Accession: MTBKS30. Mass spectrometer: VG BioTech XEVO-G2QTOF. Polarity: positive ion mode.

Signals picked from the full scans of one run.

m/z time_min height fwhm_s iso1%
355.107 2.24 8.9e2 4 -
193.071 2.26 6.6e2 8 16
192.067 2.27 7.5e2 4 -
209.091 2.28 7.1e2 4 -
149.058 2.28 6.1e2 3 -
166.086 2.29 2.2e4 3 11
120.081 2.29 1.2e4 3 8
131.049 2.29 7.8e2 2 -
158.071 2.31 5.4e2 3 -
158.961 2.35 2.0e3 31 -
130.966 2.35 7.7e2 31 -
128.950 2.35 6.1e2 9 -
221.094 2.36 6.4e2 5 -
605.223 2.38 5.6e2 1 -
220.118 2.42 5.8e3 3 14
202.107 2.42 5.0e2 4 -
251.140 2.44 1.1e4 4 15
605.228 2.45 7.7e2 6 -
158.082 2.46 7.2e2 3 -
203.140 2.47 1.4e3 4 -
605.240 2.47 8.8e2 4 37
355.103 2.47 5.3e2 4 -
219.051 2.51 1.1e3 6 -
235.144 2.51 1.2e3 3 -
484.205 2.53 5.1e2 4 45
954.344 2.54 8.7e2 7 -
206.045 2.55 4.3e3 3 13
153.054 2.55 6.3e2 3 -
335.110 2.57 1.7e3 4 17
177.054 2.57 1.1e3 9 18
484.202 2.58 9.1e2 3 -
342.213 2.58 8.8e2 4 19
135.101 2.58 7.8e2 3 -
985.365 2.60 6.1e2 2 27
792.293 2.61 1.0e3 5 -
158.003 2.61 5.6e2 25 -
792.286 2.62 7.2e2 4 -
984.354 2.63 1.3e3 5 44
646.252 2.63 7.8e2 6 -
1014.374 2.63 5.6e2 4 -
484.197 2.63 7.4e2 6 -
137.058 2.66 5.5e2 4 -
709.198 2.67 1.2e4 5 35
242.138 2.67 2.5e3 5 -
517.134 2.67 2.4e3 5 -
341.068 2.67 8.5e2 4 -
499.125 2.67 7.7e2 4 26
822.304 2.67 7.3e2 5 29
142.085 2.67 7.0e2 5 -
515.118 2.68 3.2e3 5 31
163.039 2.68 2.8e3 6 12
705.170 2.68 1.3e3 6 33
517.146 2.68 7.6e2 13 -
803.132 2.68 7.0e2 8 79
803.144 2.68 6.9e2 10 -
265.155 2.70 9.2e3 4 19
355.103 2.70 3.2e3 6 -
707.183 2.70 1.5e3 7 -
165.055 2.71 5.7e2 5 -
448.193 2.73 2.2e3 7 27
307.173 2.75 5.5e2 8 -
660.172 2.76 1.4e4 8 28
692.158 2.76 1.1e3 9 -
808.123 2.76 5.9e2 7 -
658.158 2.80 5.6e3 9 37
675.164 2.80 5.2e2 6 -
188.071 2.81 1.9e4 5 -
205.097 2.81 9.1e3 2 -
674.150 2.81 1.8e3 9 -
676.164 2.81 6.5e2 11 -
709.199 2.87 1.6e4 6 32
447.116 2.87 7.5e2 5 -
747.158 2.87 6.4e2 7 34
1417.376 2.87 6.4e2 6 -
691.188 2.88 3.7e3 7 25
707.184 2.88 3.6e3 7 33
515.120 2.88 2.3e3 6 24
705.168 2.88 9.9e2 7 -
736.156 2.88 7.2e2 8 -
142.086 2.88 7.1e2 5 -
726.227 2.88 5.5e2 8 -
265.155 2.89 4.9e3 4 15
242.139 2.89 3.7e3 5 -
708.182 2.89 1.3e3 7 -
517.134 2.89 1.1e3 5 -
295.059 2.89 7.8e2 9 -
627.158 2.94 6.8e3 5 25
465.104 2.94 1.3e3 5 -
613.176 3.00 1.3e3 4 26
594.256 3.01 8.1e2 3 27
517.130 3.01 5.1e2 4 -
336.105 3.01 5.1e2 8 -
235.074 3.02 1.6e3 7 -
659.158 3.03 7.3e2 4 -
163.039 3.08 1.9e5 6 11
355.102 3.08 9.8e4 6 19
559.111 3.08 1.5e4 6 59
400.159 3.08 2.7e3 7 -
337.092 3.08 2.1e3 5 -
707.184 3.08 1.9e3 6 40
145.028 3.08 1.8e3 7 13
190.050 3.08 1.3e3 6 -
558.112 3.08 1.1e3 5 -
913.199 3.08 8.5e2 5 38
1118.219 3.08 5.3e2 5 -
499.121 3.08 5.1e2 5 33
393.058 3.10 5.4e3 9 24
181.049 3.10 1.8e3 9 -
736.155 3.10 1.7e3 5 -
515.120 3.10 9.2e2 8 -
1116.203 3.10 9.1e2 8 -
763.118 3.10 6.7e2 8 -
353.087 3.12 2.7e3 10 23
728.170 3.12 7.0e2 5 -
762.106 3.13 5.9e2 10 -
147.043 3.15 2.4e3 5 -
365.064 3.15 1.0e3 5 -
217.155 3.15 1.0e3 4 -
354.096 3.15 5.2e2 7 -
660.172 3.18 9.3e2 10 -
454.018 3.18 5.4e2 5 -
535.151 3.18 5.3e2 7 -
217.154 3.26 2.5e3 3 -
210.149 3.26 7.0e2 4 -
441.116 3.27 2.7e3 3 18
448.219 3.27 6.8e2 3 -
295.102 3.27 6.6e2 2 -
420.186 3.28 2.3e3 4 18
456.069 3.28 5.9e2 5 -
709.199 3.29 5.5e2 22 -
293.115 3.30 9.6e2 4 -
177.056 3.34 1.6e3 7 -
595.164 3.34 1.5e3 4 -
158.961 3.35 1.0e3 16 12
177.054 3.35 2.0e3 5 12
195.064 3.35 1.0e3 5 -
207.065 3.35 9.3e2 4 -
256.155 3.37 2.3e3 6 18
163.039 3.40 7.7e4 6 12
355.102 3.40 1.2e4 6 17
393.057 3.40 4.3e3 7 16
559.112 3.40 2.7e3 4 43
181.049 3.40 2.5e3 7 9
400.159 3.40 1.1e3 8 -
145.028 3.40 8.4e2 4 -
707.187 3.40 8.1e2 6 -
761.104 3.40 7.7e2 4 -
1117.199 3.40 6.1e2 4 -
139.039 3.40 5.9e2 8 -
212.165 3.40 5.5e2 8 -
179.033 3.41 7.3e3 6 -
353.087 3.41 5.8e3 6 31
391.043 3.41 3.3e3 4 -
193.070 3.41 2.8e3 5 9
370.112 3.41 1.5e3 4 -
449.041 3.41 1.1e3 7 30
175.061 3.41 7.7e2 6 -
763.115 3.41 7.5e2 3 -
157.049 3.41 7.3e2 5 -
341.139 3.47 8.2e2 5 -
240.159 3.48 5.3e4 5 15
207.137 3.48 1.3e4 5 -
189.128 3.48 1.8e3 5 -
225.149 3.48 1.6e3 5 -
425.158 3.48 1.5e3 3 20
149.096 3.48 1.0e3 6 -
161.131 3.48 7.5e2 3 -
595.165 3.50 8.7e2 3 -
163.110 3.50 6.4e2 8 -
147.044 3.51 1.5e4 4 10
339.107 3.51 6.8e3 4 16
377.061 3.51 1.7e3 3 -
592.294 3.53 5.1e2 3 -
433.111 3.54 6.6e2 5 20
235.180 3.55 4.1e4 5 16
345.133 3.61 5.1e2 5 -
158.961 3.62 1.2e3 39 -
130.965 3.64 5.6e2 7 -
636.251 3.66 5.6e2 3 -
449.108 3.67 5.5e2 4 17
407.077 3.69 6.2e2 4 -
177.054 3.69 5.8e3 4 -
369.118 3.69 2.4e3 4 22
625.157 3.70 5.7e2 5 41
219.149 3.74 7.2e2 4 -
705.233 3.74 6.4e2 7 -
391.077 3.74 5.3e2 4 -
242.174 3.75 1.2e3 4 -
611.163 3.76 1.8e3 5 -
440.251 3.77 1.0e3 2 -
433.147 3.78 4.3e3 4 18
412.218 3.78 4.2e3 4 15
448.102 3.78 1.0e3 5 47
259.080 3.78 5.6e2 3 -
339.109 3.79 2.6e3 4 -
377.065 3.79 1.1e3 5 -
295.103 3.79 9.5e2 3 -
147.044 3.81 2.0e4 4 10
377.062 3.81 1.3e3 7 -
165.054 3.81 8.4e2 5 -
